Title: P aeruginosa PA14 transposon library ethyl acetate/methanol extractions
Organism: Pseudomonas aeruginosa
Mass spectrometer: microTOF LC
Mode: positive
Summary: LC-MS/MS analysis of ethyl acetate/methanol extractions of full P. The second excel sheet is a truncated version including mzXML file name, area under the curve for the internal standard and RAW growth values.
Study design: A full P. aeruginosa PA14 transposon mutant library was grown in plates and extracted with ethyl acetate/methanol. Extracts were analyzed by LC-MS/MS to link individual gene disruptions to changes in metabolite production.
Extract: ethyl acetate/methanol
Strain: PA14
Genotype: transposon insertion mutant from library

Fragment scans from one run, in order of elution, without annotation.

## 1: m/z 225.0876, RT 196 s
strong (>30%): 179.064
medium (5-30%): 152.056 153.047 180.071 207.061 208.064
weak (<5%): 101.955 128.053 129.048 155.064 171.060 185.085 197.078 223.032

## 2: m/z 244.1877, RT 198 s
strong (>30%): 159.071 160.075 172.081 185.093 210.097
medium (5-30%): 93.057 98.054 158.062 161.203 177.048 184.084 186.084 192.069 199.103 212.116 224.118 242.161

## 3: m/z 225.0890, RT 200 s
strong (>30%): 179.065 207.060
medium (5-30%): 152.054 180.068 208.064
weak (<5%): 153.051 170.064 171.062 197.076

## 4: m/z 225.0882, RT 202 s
strong (>30%): 179.065
medium (5-30%): 152.054 180.068 207.061
weak (<5%): 130.046 153.056 170.065 171.058 181.079 197.073 208.063

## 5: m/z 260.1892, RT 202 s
strong (>30%): 159.070 175.066
medium (5-30%): 130.072 146.065 147.074 158.066 160.073 162.059 172.082 176.073 186.091 188.075 189.082 198.100 200.106 202.095 244.776 258.183

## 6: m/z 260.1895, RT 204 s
strong (>30%): 147.071 159.073 175.067 188.075
medium (5-30%): 145.063 146.067 158.065 160.082 162.058 163.062 172.080 173.083 176.072 186.094 189.082 214.128 258.154
weak (<5%): 212.113

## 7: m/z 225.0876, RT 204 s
strong (>30%): 179.064
medium (5-30%): 152.052 180.070 207.060 208.060
weak (<5%): 108.088 125.040 128.058 129.056 133.054 153.053 170.068 171.089 181.074 197.076 198.103

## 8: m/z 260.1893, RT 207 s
strong (>30%): 159.071 175.068
medium (5-30%): 146.064 147.072 160.076 162.061 172.088 173.084 176.070 186.092 188.080
weak (<5%): 144.090 158.068 184.075 189.079 202.092 225.103 258.162

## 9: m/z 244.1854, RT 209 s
strong (>30%): 159.073
medium (5-30%): 96.051 130.072 131.069 145.055 155.072 158.066 160.076 172.082 173.083 174.064 176.070 177.058 184.076 198.088 199.103 240.141 242.156

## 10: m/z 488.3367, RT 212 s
strong (>30%): 156.082 182.054 228.019 243.173 244.158 260.171 276.180 301.147 366.107 419.134 425.175 452.316 470.294 486.125

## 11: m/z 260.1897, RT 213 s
strong (>30%): 159.072 175.067
medium (5-30%): 146.064 147.071 158.066 160.074 162.059 172.079 176.072 186.091 188.072
weak (<5%): 119.075 130.069 163.065 177.074 190.087 198.097 202.096

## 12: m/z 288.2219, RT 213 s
strong (>30%): 159.074 160.075 162.056 172.082 270.189 286.188
medium (5-30%): 128.051 158.069 175.061 183.080 185.094 186.077 188.074 196.075 227.106 240.130 268.170 271.203

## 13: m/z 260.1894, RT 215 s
strong (>30%): 159.072 175.067
medium (5-30%): 116.055 130.068 146.064 147.071 158.061 160.073 162.062 163.062 172.078 174.060 176.071 186.095 188.074 189.081 258.159
weak (<5%): 144.045

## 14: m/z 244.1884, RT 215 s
strong (>30%): 159.070 172.080
medium (5-30%): 120.051 144.051 145.055 146.070 147.066 158.068 163.062 174.064 175.067 176.075 184.078 185.088 186.087 188.146 198.097 242.157

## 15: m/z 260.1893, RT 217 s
strong (>30%): 159.070 175.067
medium (5-30%): 146.063 147.070 158.065 160.076 162.059 172.079 176.072 184.080 186.091 188.074 189.076 198.094 258.155
weak (<5%): 173.091 200.110 214.128

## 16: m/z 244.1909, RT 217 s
strong (>30%): 159.071
medium (5-30%): 160.075 168.081 172.080 174.055 175.070 184.081 185.088 186.090 242.160
weak (<5%): 116.055 147.073 152.196 156.081 167.075 173.097 198.088 215.135

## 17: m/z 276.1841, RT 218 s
strong (>30%): 175.067 274.185
medium (5-30%): 97.065 98.977 116.035 146.055 150.010 159.069 174.067 176.074 179.115 185.067 188.073 189.078 202.087 209.073 273.206
weak (<5%): 198.141

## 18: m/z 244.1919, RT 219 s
strong (>30%): 159.071 172.081
medium (5-30%): 158.060 160.076 162.054 184.081 185.085 186.097 242.161
weak (<5%): 118.076 120.058 130.075 132.085 173.090 188.062 199.062 212.077 229.108

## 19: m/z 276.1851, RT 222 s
strong (>30%): 175.066 274.182
medium (5-30%): 120.051 130.064 144.051 147.073 162.095 174.067 177.074 186.057 188.077 202.091 210.051 216.099 229.175 230.112 256.174 273.200

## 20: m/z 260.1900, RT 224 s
strong (>30%): 159.072 172.082 175.067
medium (5-30%): 130.072 146.065 147.071 158.065 160.078 162.059 173.085 176.072 186.095 188.074 189.083 242.162 258.163
weak (<5%): 174.061 184.078

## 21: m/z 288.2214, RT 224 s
strong (>30%): 159.072 198.098 270.190 286.188
medium (5-30%): 146.063 158.064 160.078 172.082 173.093 175.069 183.069 184.083 188.077 200.072 202.094 226.132 271.189
weak (<5%): 187.090

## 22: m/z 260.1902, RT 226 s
strong (>30%): 159.072 172.081 175.067 186.094
medium (5-30%): 146.063 147.071 158.066 160.077 162.059 173.087 176.073 188.076 200.108 258.157
weak (<5%): 130.069 184.081 202.093 214.124

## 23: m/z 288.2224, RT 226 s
strong (>30%): 159.072 198.096 270.192
medium (5-30%): 146.066 158.065 160.078 162.056 172.081 175.066 176.073 184.082 185.089 186.085 188.075 199.100 268.178 271.192 286.187

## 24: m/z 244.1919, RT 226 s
strong (>30%): 159.073 184.080
medium (5-30%): 146.066 147.071 160.073 168.084 172.080 173.089 175.069 185.091 186.081 242.154
weak (<5%): 144.081 158.071 162.055 183.070 188.084 198.097

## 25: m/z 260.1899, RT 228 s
strong (>30%): 159.072 175.067 186.093
medium (5-30%): 130.069 146.064 147.072 158.065 160.077 162.059 163.063 172.079 176.073 183.076 184.080 188.075 198.098 199.098 258.154

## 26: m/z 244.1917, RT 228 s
strong (>30%): 159.072 172.081 184.078 185.088 242.159
medium (5-30%): 158.063 160.077 175.065 186.086 188.080 200.111
weak (<5%): 84.045 130.068 162.054 172.189 173.079 196.119 227.086

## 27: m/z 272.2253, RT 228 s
strong (>30%): 159.073 172.081 184.079 185.086 270.189
medium (5-30%): 158.064 160.077 168.084 173.087 182.097 183.070 186.092 198.098 199.103
weak (<5%): 101.030 147.066 178.056 188.073

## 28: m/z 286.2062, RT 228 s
strong (>30%): 158.063 159.072 162.062 172.084 175.068 183.072 184.080 198.094 270.187
medium (5-30%): 146.065 147.073 185.083 186.094 188.077 199.087 212.112 240.149 284.200

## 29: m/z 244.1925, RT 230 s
strong (>30%): 159.073 172.081 184.080 185.087 242.159
medium (5-30%): 158.067 160.075 168.089 173.089 175.069 186.089 198.096
weak (<5%): 130.069 145.060 161.082 170.066 187.103 200.099

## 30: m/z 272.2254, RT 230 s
strong (>30%): 159.072 172.080 184.080 185.085 270.192
medium (5-30%): 160.077 168.084 173.084 175.068 183.072 186.095 198.096
weak (<5%): 120.051 130.069 162.063 170.067 200.106 214.131

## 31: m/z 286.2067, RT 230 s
strong (>30%): 159.071 162.059 175.066 184.079 186.085 198.098
medium (5-30%): 146.066 158.067 172.077 173.088 174.056 183.074 185.085 188.074 196.081 212.117 270.187 284.203

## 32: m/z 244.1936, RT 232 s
strong (>30%): 159.073 172.081
medium (5-30%): 160.077 173.085
weak (<5%): 130.071 158.064 184.080 186.062

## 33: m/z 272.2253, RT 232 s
strong (>30%): 159.072 172.083 184.081 185.086 270.190
medium (5-30%): 158.063 160.076 168.082 173.086 175.069 186.094 188.075 198.092
weak (<5%): 117.033 129.070 145.061 174.086 187.091

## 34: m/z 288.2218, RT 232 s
strong (>30%): 159.074 172.078 175.067 198.098 286.183
medium (5-30%): 146.062 158.072 160.079 162.056 176.073 183.073 184.080 186.089 188.079 189.083 199.094 201.081 202.093

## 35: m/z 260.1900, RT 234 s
strong (>30%): 159.072 175.067
medium (5-30%): 130.069 146.064 147.071 158.064 160.075 162.060 172.081 176.072 186.094 188.075 189.082
weak (<5%): 163.061 174.064 187.097 202.088 258.164

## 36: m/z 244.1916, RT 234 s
strong (>30%): 159.072
medium (5-30%): 130.064 145.048 160.075 172.076 173.083 175.064 176.062 184.071 185.085 186.062 188.071 203.089 204.099 242.160
weak (<5%): 68.023 144.044 187.067

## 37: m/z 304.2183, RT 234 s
strong (>30%): 286.185
medium (5-30%): 158.062 159.072 162.060 174.060 175.070 176.073 184.080 185.086 198.096 199.104 287.184
weak (<5%): 130.069 160.077 173.085 186.060 240.160 302.176

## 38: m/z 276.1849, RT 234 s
strong (>30%): 147.070 175.068 189.077 202.094 273.214 274.186
medium (5-30%): 132.056 146.069 158.066 159.070 160.073 162.060 172.080 174.054 175.855 188.078 203.098 258.178

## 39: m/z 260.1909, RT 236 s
strong (>30%): 159.073 175.068 186.095
medium (5-30%): 144.051 146.064 147.073 158.065 160.076 162.060 172.081 173.086 176.072 188.076 214.126
weak (<5%): 163.063 189.080 200.110 242.160

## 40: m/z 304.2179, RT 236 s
strong (>30%): 175.067 286.185
medium (5-30%): 146.063 158.063 160.073 174.058 176.071 184.082 186.062 188.071 198.097 210.098 212.108 240.144 287.190 302.178
weak (<5%): 147.070 191.046

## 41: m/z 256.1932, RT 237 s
strong (>30%): 146.063 159.074 175.066 186.062
medium (5-30%): 130.064 132.086 140.116 147.079 160.074 162.060 172.081 173.086 174.054 184.073 185.088 188.074 198.079 200.082

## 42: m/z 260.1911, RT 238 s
strong (>30%): 159.073 175.067 186.094
medium (5-30%): 144.050 146.065 147.071 158.065 160.075 162.060 172.080 173.085 176.072 187.098 188.075
weak (<5%): 130.068 200.112 214.126 258.178

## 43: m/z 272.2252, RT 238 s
strong (>30%): 159.072 172.079 184.081 185.087 270.190
medium (5-30%): 146.062 158.064 160.079 168.089 173.083 175.067 198.095 199.103
weak (<5%): 92.052 145.055 161.080 187.090 188.079

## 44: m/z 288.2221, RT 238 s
strong (>30%): 159.072 162.060 172.082 175.067 188.074 198.097 286.185
medium (5-30%): 146.065 147.071 170.096 174.067 176.075 184.078 185.083 186.086 199.098 212.108 270.192

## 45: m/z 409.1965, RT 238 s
strong (>30%): 98.977 119.054 136.994 144.028 165.144 203.035 282.100 286.227 289.113 302.188

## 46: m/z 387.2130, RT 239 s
strong (>30%): 105.074
medium (5-30%): 81.034 91.061 93.076 95.054 106.079 107.083 117.108 121.073 142.099 143.096 158.103 159.098 219.174 262.910 274.191 288.222 334.156

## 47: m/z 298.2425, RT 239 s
strong (>30%): 97.997 159.068 172.078 287.057 296.209
medium (5-30%): 158.063 160.079 170.062 173.085 183.009 184.098 185.094 200.121 210.092 212.107 225.112 228.140 293.945

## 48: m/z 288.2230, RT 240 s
strong (>30%): 159.070 175.066 184.080 286.185
medium (5-30%): 147.073 158.064 160.075 162.058 163.062 172.081 176.073 183.071 186.067 188.073 198.093 199.103 214.118 270.188

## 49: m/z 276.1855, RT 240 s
strong (>30%): 175.066 274.185
medium (5-30%): 132.050 133.052 144.047 146.064 147.072 158.070 159.069 160.045 162.060 173.087 176.069 178.054 186.090 188.075 202.087 273.212

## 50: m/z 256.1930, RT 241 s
strong (>30%): 146.064 159.073 172.079 175.065 186.061
medium (5-30%): 93.076 144.051 147.069 173.088 174.057 176.074 184.079 185.086 188.080 189.080 200.075 202.084 203.071

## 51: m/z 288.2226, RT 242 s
strong (>30%): 159.072 162.061 172.080 175.066 188.075 198.093 286.186
medium (5-30%): 146.062 158.063 160.079 174.058 176.071 183.072 184.081 185.085 186.065 189.083 270.186

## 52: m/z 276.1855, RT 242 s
strong (>30%): 175.068 188.073 274.186
medium (5-30%): 132.052 146.064 147.070 159.071 160.069 173.081 174.058 176.069 178.050 186.097 202.086 215.138 273.211
weak (<5%): 158.062 216.099

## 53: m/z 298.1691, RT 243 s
strong (>30%): 159.069 172.083 173.086 296.209
medium (5-30%): 131.076 143.088 154.065 156.081 160.074 162.062 175.064 181.083 185.084 199.093 200.080 209.100 212.116 268.186

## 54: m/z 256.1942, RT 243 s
strong (>30%): 175.068 186.059
medium (5-30%): 93.075 146.064 147.069 149.051 156.065 158.065 159.069 162.058 172.084 174.077 184.075 187.067 188.077 198.060 222.242 249.061

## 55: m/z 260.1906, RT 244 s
strong (>30%): 175.068
medium (5-30%): 146.064 147.073 176.072 188.075 189.082
weak (<5%): 130.071 186.061

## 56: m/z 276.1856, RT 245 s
strong (>30%): 175.067 274.186
medium (5-30%): 133.054 146.070 147.073 159.070 161.078 162.060 172.077 173.082 176.073 186.092 188.074 189.076 202.088 214.129 242.159 273.208

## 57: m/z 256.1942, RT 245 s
strong (>30%): 175.066 186.060 188.074
medium (5-30%): 116.055 119.082 146.069 147.074 159.068 162.062 172.077 174.063 176.083 177.048 184.080 185.084 186.188 187.058 202.087

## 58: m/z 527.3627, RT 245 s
strong (>30%): 270.189
medium (5-30%): 211.132 260.167 271.195 272.203 296.168 357.186 366.021 381.249 382.295 395.240 471.991
weak (<5%): 184.080 261.177 346.888 383.249 460.198 467.308

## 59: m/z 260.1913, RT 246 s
strong (>30%): 175.069
medium (5-30%): 146.065 147.072 176.071 188.075
weak (<5%): 174.059 189.081

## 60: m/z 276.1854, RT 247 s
strong (>30%): 175.067 274.187
medium (5-30%): 146.066 147.073 159.070 160.073 161.082 162.056 172.082 176.073 177.066 178.057 186.096 188.074 189.078 200.112 202.088 273.210
